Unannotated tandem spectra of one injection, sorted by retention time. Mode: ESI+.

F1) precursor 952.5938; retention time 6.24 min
peak 184.0748 / 12.3, peak 758.5698 / 100.0, peak 952.5966 / 13.4

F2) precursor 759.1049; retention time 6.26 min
peak 86.0987 / 4.6, peak 125.0004 / 10.1, peak 184.0736 / 100.0, peak 756.1652 / 5.8

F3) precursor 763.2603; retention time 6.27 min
peak 125.0002 / 17.4, peak 166.0611 / 4.1, peak 184.0734 / 100.0, peak 185.0772 / 19.5, peak 186.0765 / 15.3, peak 187.0809 / 8.8, peak 496.3304 / 5.8, peak 758.5703 / 14.9

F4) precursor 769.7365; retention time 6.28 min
peak 184.0735 / 100.0, peak 185.0761 / 14.4, peak 478.3338 / 10.4, peak 502.3267 / 35.2, peak 597.4872 / 14.2, peak 600.5045 / 15.1, peak 628.5208 / 6.9, peak 721.4752 / 15.7, peak 756.5479 / 4.5, peak 758.5709 / 83.4

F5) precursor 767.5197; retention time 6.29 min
peak 184.0735 / 52.4, peak 185.0780 / 7.0, peak 624.5109 / 19.6, peak 625.5125 / 20.2, peak 626.5152 / 100.0, peak 758.5683 / 70.4, peak 759.5744 / 26.7

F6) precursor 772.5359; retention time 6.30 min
peak 184.0724 / 64.6, peak 185.0787 / 14.9, peak 186.0778 / 8.8, peak 198.0876 / 17.5, peak 383.2582 / 16.2, peak 385.2737 / 54.6, peak 388.2619 / 26.2, peak 390.2780 / 11.3, peak 631.5093 / 28.2, peak 772.5267 / 100.0

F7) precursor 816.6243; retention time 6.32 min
peak 184.0740 / 53.1, peak 758.5702 / 100.0, peak 808.5787 / 9.2

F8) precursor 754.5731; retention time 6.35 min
peak 184.0737 / 19.6, peak 185.0726 / 2.2, peak 313.2751 / 1.8, peak 580.5363 / 7.0, peak 581.5326 / 5.0, peak 582.5414 / 11.5, peak 599.4943 / 4.3, peak 599.5154 / 5.3, peak 711.4188 / 1.8, peak 754.5671 / 100.0

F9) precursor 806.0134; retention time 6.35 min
peak 125.0033 / 32.1, peak 184.0744 / 100.0, peak 184.0946 / 11.1, peak 747.4912 / 22.4, peak 747.5664 / 89.6, peak 784.5820 / 80.3, peak 785.5919 / 11.5, peak 786.6004 / 11.5

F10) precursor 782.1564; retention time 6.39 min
peak 184.0741 / 100.0, peak 343.1964 / 8.7, peak 597.4898 / 11.4, peak 722.4800 / 4.7, peak 780.5488 / 6.5, peak 780.5825 / 9.8

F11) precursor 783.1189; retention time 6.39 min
peak 125.0022 / 4.2, peak 184.0730 / 100.0

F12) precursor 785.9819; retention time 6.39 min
peak 125.0006 / 6.1, peak 184.0738 / 100.0, peak 185.0764 / 19.1, peak 783.0999 / 4.1

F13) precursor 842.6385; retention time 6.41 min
peak 184.0733 / 17.9, peak 784.5834 / 100.0, peak 842.6288 / 29.8

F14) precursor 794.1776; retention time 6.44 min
peak 125.0017 / 6.0, peak 184.0737 / 89.5, peak 185.0769 / 11.3, peak 784.5826 / 53.1, peak 785.5908 / 100.0, peak 786.5911 / 57.5

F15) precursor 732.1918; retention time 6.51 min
peak 125.0006 / 5.9, peak 184.0738 / 100.0

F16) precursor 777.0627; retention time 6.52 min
peak 86.0991 / 5.5, peak 95.0982 / 3.9, peak 184.0763 / 22.7, peak 184.0856 / 5.4, peak 185.0814 / 25.7, peak 579.5286 / 43.0, peak 777.0578 / 100.0

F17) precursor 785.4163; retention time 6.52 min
peak 184.0741 / 100.0, peak 185.0772 / 11.7

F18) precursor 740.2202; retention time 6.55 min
peak 125.0000 / 9.6, peak 184.0737 / 100.0, peak 185.0760 / 25.4, peak 735.5499 / 4.1, peak 735.5805 / 14.4, peak 736.5641 / 8.2

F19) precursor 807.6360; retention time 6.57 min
peak 184.0733 / 66.8, peak 185.0772 / 4.1, peak 624.5007 / 5.0, peak 748.4941 / 5.3, peak 807.6313 / 100.0

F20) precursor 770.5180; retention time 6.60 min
peak 184.0735 / 100.0, peak 185.0761 / 28.0, peak 186.0775 / 9.2, peak 768.1619 / 4.6

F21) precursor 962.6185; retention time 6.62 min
peak 184.0741 / 22.0, peak 768.5951 / 100.0, peak 962.6254 / 7.9

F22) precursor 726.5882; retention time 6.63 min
peak 361.2719 / 52.3, peak 362.2766 / 100.0, peak 363.2810 / 68.4, peak 364.2593 / 44.9, peak 365.2611 / 75.3, peak 366.2655 / 45.4, peak 485.2879 / 25.5, peak 546.5193 / 56.5, peak 585.5197 / 49.7, peak 708.5391 / 45.3

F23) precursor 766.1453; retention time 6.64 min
peak 125.0028 / 6.6, peak 184.0718 / 54.2, peak 185.0896 / 13.4, peak 186.0802 / 16.1, peak 579.5352 / 38.0, peak 580.5355 / 70.6, peak 625.5190 / 100.0

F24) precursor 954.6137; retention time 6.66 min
peak 184.0736 / 13.6, peak 760.5864 / 100.0, peak 954.6141 / 15.6

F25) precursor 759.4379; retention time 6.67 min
peak 184.0733 / 100.0, peak 185.0762 / 13.3

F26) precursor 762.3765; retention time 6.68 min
peak 125.0004 / 5.0, peak 184.0739 / 100.0, peak 185.0766 / 24.0, peak 186.0779 / 6.4

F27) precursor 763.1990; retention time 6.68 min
peak 125.0003 / 5.1, peak 184.0737 / 100.0, peak 185.0765 / 29.7, peak 186.0779 / 12.2

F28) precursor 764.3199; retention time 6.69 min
peak 86.0974 / 4.9, peak 124.9996 / 5.4, peak 184.0740 / 100.0, peak 185.0769 / 33.9, peak 186.0778 / 25.7, peak 579.5346 / 33.0, peak 761.1572 / 5.1

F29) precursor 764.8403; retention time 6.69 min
peak 184.0737 / 40.7, peak 185.0771 / 20.2, peak 186.0784 / 21.7, peak 187.0815 / 5.4, peak 579.5353 / 100.0

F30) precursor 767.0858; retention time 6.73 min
peak 184.0737 / 100.0, peak 478.3236 / 13.1, peak 526.3296 / 5.5, peak 577.5208 / 10.0, peak 579.5291 / 10.1, peak 581.5321 / 27.0, peak 625.5234 / 14.9, peak 625.5626 / 6.0, peak 760.5830 / 6.6, peak 767.0747 / 15.7

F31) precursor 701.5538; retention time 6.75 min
peak 266.2863 / 7.3, peak 279.2717 / 4.3, peak 280.2733 / 4.8, peak 337.2744 / 76.9, peak 338.2781 / 100.0, peak 364.2610 / 44.1, peak 365.2673 / 40.7, peak 461.2770 / 4.1, peak 560.5119 / 34.1

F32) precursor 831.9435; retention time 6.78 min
peak 184.0729 / 65.8, peak 648.5635 / 60.3, peak 772.5046 / 26.1, peak 772.5520 / 100.0, peak 786.5944 / 6.6, peak 810.5721 / 12.3, peak 810.5956 / 34.5, peak 811.6074 / 31.2

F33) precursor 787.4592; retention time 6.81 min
peak 125.0008 / 5.4, peak 184.0744 / 100.0, peak 185.0768 / 21.1, peak 785.1093 / 7.5

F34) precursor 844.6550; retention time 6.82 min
peak 184.0723 / 17.7, peak 786.6002 / 100.0

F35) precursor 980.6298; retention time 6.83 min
peak 184.0733 / 13.5, peak 786.5995 / 100.0, peak 980.6277 / 17.3

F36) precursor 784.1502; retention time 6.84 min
peak 184.0738 / 100.0

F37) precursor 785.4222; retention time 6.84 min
peak 184.0745 / 100.0, peak 185.0759 / 5.7, peak 766.6344 / 4.6

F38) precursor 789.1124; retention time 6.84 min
peak 125.0001 / 4.8, peak 184.0737 / 100.0, peak 185.0767 / 28.2, peak 186.0777 / 11.1

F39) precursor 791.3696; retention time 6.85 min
peak 125.0042 / 7.2, peak 184.0723 / 100.0, peak 185.0777 / 33.9, peak 186.0765 / 26.9, peak 606.5457 / 6.8, peak 651.5350 / 17.7, peak 788.5732 / 5.2, peak 788.6029 / 15.6, peak 789.6074 / 10.4

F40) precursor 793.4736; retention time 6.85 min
peak 651.5323 / 12.4, peak 652.5362 / 100.0

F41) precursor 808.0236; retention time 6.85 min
peak 184.0745 / 100.0, peak 185.0769 / 17.9, peak 185.0888 / 9.6, peak 625.5045 / 6.6, peak 625.5270 / 19.8, peak 652.5435 / 47.1, peak 786.6088 / 39.4, peak 787.5851 / 14.8, peak 787.6126 / 33.8, peak 788.5831 / 14.8

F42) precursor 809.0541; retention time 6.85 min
peak 146.9818 / 10.2, peak 184.0732 / 30.4, peak 603.5361 / 29.7, peak 625.5181 / 78.9, peak 652.5201 / 4.1, peak 749.5069 / 100.0, peak 788.6136 / 4.5, peak 809.0491 / 13.6

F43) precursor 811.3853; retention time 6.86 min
peak 125.0009 / 4.3, peak 184.0739 / 100.0, peak 185.0764 / 9.6

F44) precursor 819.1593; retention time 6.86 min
peak 124.9991 / 4.5, peak 184.0739 / 100.0, peak 185.0780 / 27.6, peak 186.0764 / 4.9, peak 502.3350 / 12.0, peak 526.3087 / 9.2, peak 527.3399 / 6.1, peak 527.3497 / 15.3, peak 812.6077 / 21.6

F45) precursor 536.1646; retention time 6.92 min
peak 73.0494 / 8.2, peak 147.0658 / 17.5, peak 281.0519 / 88.3, peak 299.0627 / 19.2, peak 326.9694 / 26.0, peak 399.0174 / 9.6, peak 415.0409 / 11.4, peak 503.1064 / 37.2, peak 519.1454 / 40.1, peak 536.1704 / 100.0

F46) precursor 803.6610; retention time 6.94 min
peak 184.0732 / 29.1, peak 185.0767 / 1.9, peak 388.2986 / 1.2, peak 451.3315 / 1.6, peak 465.3398 / 1.8, peak 744.5904 / 1.4, peak 745.5972 / 10.9, peak 785.6424 / 3.9, peak 803.6609 / 100.0

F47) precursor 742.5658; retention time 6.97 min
peak 146.9802 / 1.4, peak 184.0732 / 12.5, peak 537.5193 / 1.6, peak 537.5356 / 1.8, peak 559.5085 / 2.5, peak 601.5155 / 2.8, peak 601.5482 / 2.0, peak 683.4982 / 15.6, peak 740.2346 / 1.1, peak 742.5724 / 100.0

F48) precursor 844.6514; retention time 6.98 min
peak 184.0732 / 18.3, peak 786.5984 / 100.0

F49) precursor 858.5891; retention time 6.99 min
peak 184.0732 / 2.3, peak 675.5356 / 7.4, peak 675.5651 / 3.5, peak 739.4556 / 2.4, peak 798.4890 / 1.4, peak 798.5223 / 4.6, peak 799.5244 / 11.5, peak 800.6011 / 1.2, peak 800.6197 / 1.4, peak 858.5956 / 100.0

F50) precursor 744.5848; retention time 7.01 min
peak 184.0740 / 11.4, peak 603.5360 / 100.0

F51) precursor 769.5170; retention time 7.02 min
peak 341.3060 / 6.1, peak 342.3100 / 5.0, peak 627.5361 / 13.4, peak 628.5384 / 100.0

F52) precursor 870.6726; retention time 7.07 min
peak 184.0735 / 11.9, peak 812.6160 / 100.0, peak 870.6647 / 20.2

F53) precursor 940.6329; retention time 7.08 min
peak 184.0724 / 14.7, peak 746.6041 / 100.0, peak 858.5912 / 5.2, peak 940.6412 / 34.5

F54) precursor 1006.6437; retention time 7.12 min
peak 184.0733 / 10.4, peak 812.6172 / 100.0, peak 1006.6462 / 20.9

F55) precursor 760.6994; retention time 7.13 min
peak 184.0740 / 100.0, peak 185.0766 / 21.2, peak 742.6296 / 6.0, peak 758.2249 / 5.3

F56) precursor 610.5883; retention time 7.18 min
peak 59.0636 / 26.1, peak 59.0746 / 12.3, peak 312.2651 / 22.3, peak 338.2769 / 30.1, peak 552.5410 / 11.8, peak 575.4922 / 32.8, peak 575.5079 / 21.1, peak 592.5522 / 12.3, peak 593.5107 / 23.0, peak 610.5850 / 100.0

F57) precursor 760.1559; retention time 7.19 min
peak 184.0741 / 100.0

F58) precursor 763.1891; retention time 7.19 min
peak 125.0012 / 6.8, peak 184.0737 / 100.0

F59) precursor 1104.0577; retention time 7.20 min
peak 184.0704 / 100.0, peak 264.2758 / 67.6, peak 534.5219 / 96.2, peak 788.6091 / 46.7, peak 808.6080 / 47.3

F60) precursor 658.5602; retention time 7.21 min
peak 269.2287 / 9.2, peak 287.2378 / 11.9, peak 337.2747 / 100.0, peak 361.2753 / 16.0, peak 623.5027 / 16.9, peak 641.5146 / 36.2

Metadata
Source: Homo sapiens
Material: plasma
Method: QTOF positive mode
Data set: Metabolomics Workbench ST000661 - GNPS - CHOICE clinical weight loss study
